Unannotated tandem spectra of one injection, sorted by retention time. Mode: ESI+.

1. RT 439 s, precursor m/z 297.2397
176.985	8
183.102	20
203.138	24
221.143	21
235.201	15
239.165	34
252.912	16
279.226	15
297.240	100

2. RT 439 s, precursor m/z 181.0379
84.646	21
153.079	4
163.095	6
181.037	100

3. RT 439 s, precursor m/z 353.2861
258.865	7
268.018	10
287.278	9
292.259	14
308.899	14
317.201	7
327.294	11
330.392	9
351.250	4
353.284	100

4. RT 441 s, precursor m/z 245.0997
109.101	15
116.966	11
181.043	16
195.062	13
202.140	11
204.000	13
212.147	12
221.154	18
241.164	17
245.100	100

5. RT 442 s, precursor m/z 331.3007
191.182	17
229.060	98
245.947	20
247.011	70
259.183	100
313.300	63
329.232	85
329.276	92

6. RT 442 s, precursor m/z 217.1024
177.018	30
200.930	100

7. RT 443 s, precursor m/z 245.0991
162.005	20
185.186	14
186.095	13
219.075	12
232.163	21
245.099	100

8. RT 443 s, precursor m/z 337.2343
151.098	21
170.938	24
209.104	16
256.993	18
258.780	5
277.212	23
307.009	21
337.234	100

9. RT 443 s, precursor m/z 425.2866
173.031	7
190.946	11
227.095	12
240.918	10
332.822	7
360.858	7
364.213	9
423.200	7
423.318	11
425.289	100

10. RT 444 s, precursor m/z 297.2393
108.140	4
185.149	21
212.226	5
224.181	4
237.067	16
249.002	13
279.275	17
295.223	14
297.242	100

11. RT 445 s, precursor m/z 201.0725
143.043	13
153.043	14
154.960	13
161.108	18
185.017	11
196.004	7
201.073	100

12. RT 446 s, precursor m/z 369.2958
101.061	32
199.189	18
314.379	33
331.135	15
349.406	12
350.959	22
351.305	9
355.072	35
367.236	32
369.295	100

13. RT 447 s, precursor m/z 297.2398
127.109	22
191.119	29
203.142	18
239.198	34
247.161	24
253.182	25
271.106	20
278.183	37
289.150	37
297.236	100

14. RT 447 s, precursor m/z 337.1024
207.998	68
235.949	100
295.017	88
301.056	17
319.282	82
335.214	79
335.283	62

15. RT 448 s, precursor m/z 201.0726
98.899	5
100.022	10
141.102	8
141.983	2
159.968	10
201.072	100

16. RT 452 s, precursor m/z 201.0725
151.962	12
159.967	7
161.971	11
172.992	2
201.073	100

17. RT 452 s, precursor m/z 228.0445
90.977	100
158.964	81
177.090	58
185.031	53

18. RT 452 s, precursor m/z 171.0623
88.045	14
139.980	20
171.060	100

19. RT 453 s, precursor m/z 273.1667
135.116	9
137.093	19
188.957	13
194.128	8
203.137	49
212.141	16
221.153	34
243.115	15
255.152	9
273.168	100

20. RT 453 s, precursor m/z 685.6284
81.032	16
171.014	15
353.282	31
355.297	14
391.302	18
392.414	18
643.583	37
644.598	22
645.577	14
685.633	100

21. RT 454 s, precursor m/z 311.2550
124.042	12
133.088	10
187.139	18
224.897	7
229.146	15
249.895	5
269.177	4
309.157	24
311.253	100

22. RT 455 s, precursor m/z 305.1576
85.101	15
170.097	17
221.154	21
251.018	13
265.097	2
298.100	3
303.148	14
303.187	16
305.159	100

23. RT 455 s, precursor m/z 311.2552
101.059	52
210.934	36
231.059	41
251.240	32
267.143	33
280.142	35
288.888	8
311.256	100

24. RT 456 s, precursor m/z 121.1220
79.076	13
84.958	19
103.112	19
121.122	100

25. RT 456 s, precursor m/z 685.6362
155.013	28
171.013	36
331.214	43
338.250	32
351.283	28
353.283	72
391.302	72
392.309	48
643.571	33
685.638	100

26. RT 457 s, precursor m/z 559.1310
154.961	5
224.059	6
227.050	7
297.081	5
301.211	4
355.069	4
357.057	4
373.107	10
374.103	4
559.133	100

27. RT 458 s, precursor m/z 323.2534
110.490	16
278.902	61
323.250	100

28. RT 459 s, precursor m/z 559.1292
223.055	7
300.064	7
356.071	7
357.086	8
373.796	7
422.050	8
499.168	7
556.877	7
557.413	9
559.130	100

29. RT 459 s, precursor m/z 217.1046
153.066	4
155.110	12
200.170	9
207.978	2
217.105	100

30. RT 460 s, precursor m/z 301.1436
107.079	24
205.189	18
229.042	20
240.263	16
257.210	18
283.173	67
283.257	19
284.126	20
284.182	20
301.142	100

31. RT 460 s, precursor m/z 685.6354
171.014	35
353.281	61
391.311	58
392.310	38
393.312	16
393.352	23
643.592	37
644.581	33
644.616	22
685.630	100

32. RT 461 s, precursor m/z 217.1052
97.967	24
176.971	5
181.101	35
217.103	100

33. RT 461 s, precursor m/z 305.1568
171.020	10
177.126	6
217.096	14
233.123	12
247.152	3
275.190	10
289.273	9
301.009	5
303.132	11
305.156	100

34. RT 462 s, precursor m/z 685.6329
171.017	31
244.112	12
353.285	45
354.286	18
391.304	19
408.303	15
517.914	13
643.601	45
644.587	30
685.638	100

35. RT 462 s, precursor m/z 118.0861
101.088	90
107.023	100
113.962	90

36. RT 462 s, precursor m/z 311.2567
158.997	16
159.917	17
249.983	20
275.098	23
286.913	5
295.233	18
309.126	22
309.203	36
309.256	26
311.252	100

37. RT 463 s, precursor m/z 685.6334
95.014	16
137.012	19
155.037	15
171.013	26
171.055	15
367.234	15
391.310	38
643.588	38
644.591	23
685.632	100

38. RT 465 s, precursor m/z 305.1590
115.068	21
132.987	5
176.001	8
181.085	19
199.082	16
244.990	12
303.219	8
305.160	100

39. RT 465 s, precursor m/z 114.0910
86.060	23
114.092	100

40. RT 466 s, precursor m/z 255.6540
97.101	85
121.107	79
169.030	73
177.112	59
212.243	63
213.003	52
213.995	47
221.148	41
239.147	100
240.126	41

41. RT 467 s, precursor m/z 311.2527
101.080	47
117.092	29
163.110	34
184.889	44
220.148	45
230.129	29
253.161	34
267.180	32
309.202	27
311.252	100

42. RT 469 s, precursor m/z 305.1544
195.100	9
216.049	12
233.140	12
239.084	7
241.169	10
249.084	9
260.076	8
271.194	7
303.210	7
305.155	100

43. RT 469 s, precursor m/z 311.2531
233.902	17
237.152	83
242.921	54
293.204	100
294.208	66

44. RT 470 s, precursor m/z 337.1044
135.000	56
175.107	37
203.179	45
212.204	39
250.896	27
319.291	54
321.316	39
335.049	37
335.233	27
337.106	100

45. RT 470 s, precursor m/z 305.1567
87.911	2
107.071	12
113.064	12
155.102	2
197.061	9
303.166	9
305.156	100

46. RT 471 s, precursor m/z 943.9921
171.007	21
450.283	18
529.232	18
554.723	23
560.301	30
590.849	18
763.502	23
847.402	24
905.148	42
944.004	100

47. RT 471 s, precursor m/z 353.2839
193.182	8
197.014	8
222.049	15
222.878	6
240.929	7
263.216	8
325.066	7
327.911	11
351.208	9
353.286	100

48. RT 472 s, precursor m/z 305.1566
127.144	10
136.853	3
151.069	10
192.984	6
271.051	8
289.279	8
305.154	100

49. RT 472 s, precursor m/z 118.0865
118.026	17
118.086	100
118.122	4

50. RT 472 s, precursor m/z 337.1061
155.035	27
184.889	18
213.227	15
227.197	6
242.825	7
262.157	17
270.975	14
319.263	19
335.292	27
337.105	100

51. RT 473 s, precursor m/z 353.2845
170.090	7
222.058	5
249.878	7
256.897	5
261.217	6
327.226	7
330.863	5
335.294	5
337.288	6
353.284	100

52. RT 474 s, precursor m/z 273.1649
110.915	31
192.094	9
222.148	45
224.160	43
273.163	100

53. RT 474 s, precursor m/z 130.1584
99.031	21
108.516	26
116.974	27
130.156	100

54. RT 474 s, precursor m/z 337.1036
103.077	32
135.132	22
151.092	19
165.047	18
277.137	19
279.112	20
335.124	23
335.176	19
335.260	47
337.103	100

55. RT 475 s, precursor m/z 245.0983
153.024	14
176.119	24
185.190	12
201.082	3
221.067	14
232.947	20
245.099	100

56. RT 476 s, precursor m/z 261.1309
166.124	2
196.995	4
209.005	5
217.980	9
218.990	5
221.145	6
221.217	1
225.077	5
261.128	100

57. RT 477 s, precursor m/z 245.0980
152.991	19
187.012	14
194.135	11
203.035	14
212.144	25
213.158	22
245.099	100

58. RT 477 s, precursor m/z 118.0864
107.019	19
118.086	100

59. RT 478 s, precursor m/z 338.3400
97.119	100
100.096	55
156.139	48
161.017	59
202.086	42
223.246	45
240.238	89
303.307	43
335.309	49
338.345	51

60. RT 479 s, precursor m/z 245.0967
93.078	2
107.967	8
161.971	9
176.794	3
184.982	12
195.052	8
201.115	11
222.001	11
245.099	100

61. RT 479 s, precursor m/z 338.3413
111.119	10
135.115	26
147.111	19
225.041	9
295.189	13
301.251	15
319.293	15
321.324	12
323.302	13
338.339	100

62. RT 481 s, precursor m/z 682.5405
215.129	40
350.786	57
351.387	36
359.290	55
359.779	52
368.283	95
391.299	37
643.590	100
679.315	30
682.541	42

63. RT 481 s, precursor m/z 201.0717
126.643	5
201.072	100

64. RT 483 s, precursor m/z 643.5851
138.988	22
155.020	22
172.012	41
233.073	18
372.241	22
384.361	17
391.308	50
641.394	22
641.529	18
643.584	100

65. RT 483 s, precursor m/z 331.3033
107.076	19
149.058	16
224.927	18
262.238	18
269.306	21
293.212	23
299.056	21
314.291	18
329.161	40
331.301	100

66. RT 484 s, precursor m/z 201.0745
119.072	3
123.062	11
177.957	10
179.007	9
201.072	100

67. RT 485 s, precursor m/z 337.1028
87.948	4
198.929	13
235.165	17
299.056	10
319.277	59
321.314	8
322.315	13
335.197	16
335.252	17
337.104	100

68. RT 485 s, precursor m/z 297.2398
184.889	11
188.997	11
195.135	12
226.956	17
268.167	15
279.242	12
280.944	4
281.170	10
297.238	100

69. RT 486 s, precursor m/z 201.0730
134.988	25
158.998	22
161.972	19
183.911	5
187.966	19
201.074	100

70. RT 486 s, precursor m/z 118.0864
117.118	26
118.088	100
118.126	20

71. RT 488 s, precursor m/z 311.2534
174.941	31
224.918	7
247.084	5
249.891	15
273.189	18
292.072	14
299.165	12
309.271	4
311.257	100

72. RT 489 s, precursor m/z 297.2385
118.097	19
235.906	23
240.077	24
249.955	4
280.110	15
297.238	100

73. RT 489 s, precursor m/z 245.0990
123.093	12
194.138	28
203.032	33
212.149	29
222.038	14
243.291	16
245.098	100

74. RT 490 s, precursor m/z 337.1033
121.097	9
206.822	3
237.142	9
237.272	8
247.028	8
321.193	12
335.183	15
335.212	18
337.106	100

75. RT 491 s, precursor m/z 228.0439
90.978	27
158.964	17
189.139	22
228.044	100

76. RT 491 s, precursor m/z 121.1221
76.935	19
79.076	74
103.108	44
103.121	25
103.953	23
115.849	10
121.121	100

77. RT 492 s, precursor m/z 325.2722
241.020	9
251.215	18
279.153	20
284.163	22
309.229	21
322.104	16
325.272	100

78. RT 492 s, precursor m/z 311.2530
121.966	15
167.140	8
211.941	9
260.860	17
293.189	16
293.290	13
309.184	23
311.254	100

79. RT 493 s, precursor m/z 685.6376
171.018	25
351.244	13
354.292	20
391.306	48
391.355	17
392.302	23
516.957	14
643.584	78
644.596	23
685.634	100

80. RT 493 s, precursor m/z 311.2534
107.966	20
135.116	22
149.132	20
149.820	5
250.221	13
250.887	26
259.139	9
267.141	24
311.254	100

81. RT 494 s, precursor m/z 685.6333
171.014	44
353.283	29
360.872	22
391.304	39
545.370	26
552.403	22
643.583	90
644.595	43
645.599	30
685.632	100

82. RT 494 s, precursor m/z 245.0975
134.963	8
153.088	11
186.076	12
203.138	11
221.147	9
243.292	10
245.101	100

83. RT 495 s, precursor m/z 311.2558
160.884	14
163.110	21
248.895	11
292.963	18
293.199	18
293.263	14
311.257	100

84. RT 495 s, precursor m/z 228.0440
90.978	20
146.959	20
171.033	19
193.161	16
228.045	100

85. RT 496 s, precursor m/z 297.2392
115.077	19
124.994	3
133.051	13
159.995	12
204.142	19
222.188	11
233.898	6
251.127	18
295.221	10
297.238	100

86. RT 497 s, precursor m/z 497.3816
226.942	16
283.071	24
309.103	25
325.242	9
435.241	18
437.278	20
443.784	16
459.350	10
479.381	12
497.380	100

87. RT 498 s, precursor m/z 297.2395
112.074	99
154.142	21
184.888	87
254.056	100
270.131	95
281.185	76
281.274	90
282.198	57

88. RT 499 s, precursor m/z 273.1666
140.130	18
230.132	8
232.157	16
251.997	21
253.900	11
271.149	5
271.189	15
273.165	100

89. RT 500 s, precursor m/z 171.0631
112.087	24
133.926	15
148.959	20
153.935	14
171.062	100

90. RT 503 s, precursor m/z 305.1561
107.072	5
207.005	7
263.877	3
281.900	4
303.133	10
303.304	6
305.158	100

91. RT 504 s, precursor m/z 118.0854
113.971	8
118.088	100

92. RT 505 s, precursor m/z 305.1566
90.978	16
147.994	8
151.109	8
199.217	8
219.209	9
265.139	16
285.905	14
287.192	8
303.186	9
305.158	100

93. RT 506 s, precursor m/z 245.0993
158.996	10
171.976	13
183.177	13
194.129	22
201.968	14
205.093	11
245.099	100

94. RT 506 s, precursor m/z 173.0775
97.065	16
137.921	17
173.077	100

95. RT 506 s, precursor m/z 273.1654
102.100	16
139.992	13
184.180	8
227.096	6
230.125	11
243.233	2
254.890	8
255.086	10
271.260	8
273.167	100

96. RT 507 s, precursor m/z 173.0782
118.980	14
133.016	25
135.954	18
155.928	10
173.082	100

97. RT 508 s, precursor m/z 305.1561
131.997	59
162.907	69
245.003	44
253.118	68
262.905	100
280.900	40
303.141	82

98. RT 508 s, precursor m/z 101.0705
101.071	100
101.246	18

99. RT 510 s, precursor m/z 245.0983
127.082	13
179.956	32
184.989	22
201.975	22
202.897	10
226.947	13
229.208	12
245.099	100

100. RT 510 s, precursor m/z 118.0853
98.962	10
118.087	100

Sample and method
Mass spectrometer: maXis
Run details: method: C18 reverse phase, ESI positive, maXis; run type: blank
Project: Shiseido skin samples
